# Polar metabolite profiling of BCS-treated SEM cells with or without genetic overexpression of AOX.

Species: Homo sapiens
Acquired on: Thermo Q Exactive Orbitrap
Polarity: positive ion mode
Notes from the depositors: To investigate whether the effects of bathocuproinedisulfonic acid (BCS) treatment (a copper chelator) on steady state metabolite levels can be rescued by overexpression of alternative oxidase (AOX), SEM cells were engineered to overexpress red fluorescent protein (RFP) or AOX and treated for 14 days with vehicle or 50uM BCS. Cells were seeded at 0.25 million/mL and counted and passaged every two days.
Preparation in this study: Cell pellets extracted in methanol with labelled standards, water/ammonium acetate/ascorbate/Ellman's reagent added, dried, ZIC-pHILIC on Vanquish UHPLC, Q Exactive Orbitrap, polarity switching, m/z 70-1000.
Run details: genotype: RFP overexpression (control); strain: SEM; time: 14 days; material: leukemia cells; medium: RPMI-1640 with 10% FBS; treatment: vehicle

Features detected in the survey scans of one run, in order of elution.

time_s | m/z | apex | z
158 | 111.044 | 5.8e4 | -
158 | 254.159 | 5.5e4 | -
158 | 213.123 | 5.2e4 | -
158 | 187.082 | 5.2e4 | -
158 | 297.106 | 4.4e4 | -
159 | 173.092 | 1.3e5 | -
159 | 258.096 | 6.4e4 | -
159 | 311.185 | 4.5e4 | -
159 | 402.231 | 4.4e4 | -
159 | 745.588 | 4.3e4 | -
159 | 147.080 | 4.2e4 | -
161 | 158.081 | 8.0e4 | -
161 | 116.016 | 5.8e4 | -
162 | 208.015 | 3.3e5 | -
162 | 127.050 | 2.7e5 | -
162 | 210.012 | 1.2e5 | -
162 | 173.136 | 9.8e4 | -
162 | 229.070 | 7.2e4 | -
162 | 228.231 | 6.4e4 | -
162 | 514.929 | 5.8e4 | -
162 | 151.090 | 4.9e4 | -
162 | 179.081 | 4.2e4 | -
164 | 89.059 | 4.7e5 | -
164 | 332.329 | 3.6e5 | 1
164 | 170.044 | 2.6e5 | -
164 | 125.071 | 1.9e5 | -
164 | 110.060 | 7.4e4 | -
164 | 290.268 | 7.3e4 | -
164 | 247.087 | 6.7e4 | -
164 | 174.204 | 6.6e4 | -
164 | 299.950 | 6.4e4 | -
164 | 112.075 | 6.4e4 | -
164 | 533.442 | 6.1e4 | -
164 | 400.253 | 5.8e4 | -
164 | 228.047 | 5.5e4 | -
164 | 365.204 | 5.4e4 | -
165 | 100.075 | 2.6e5 | -
165 | 124.063 | 2.2e5 | -
165 | 188.055 | 1.3e5 | -
165 | 165.048 | 1.1e5 | -
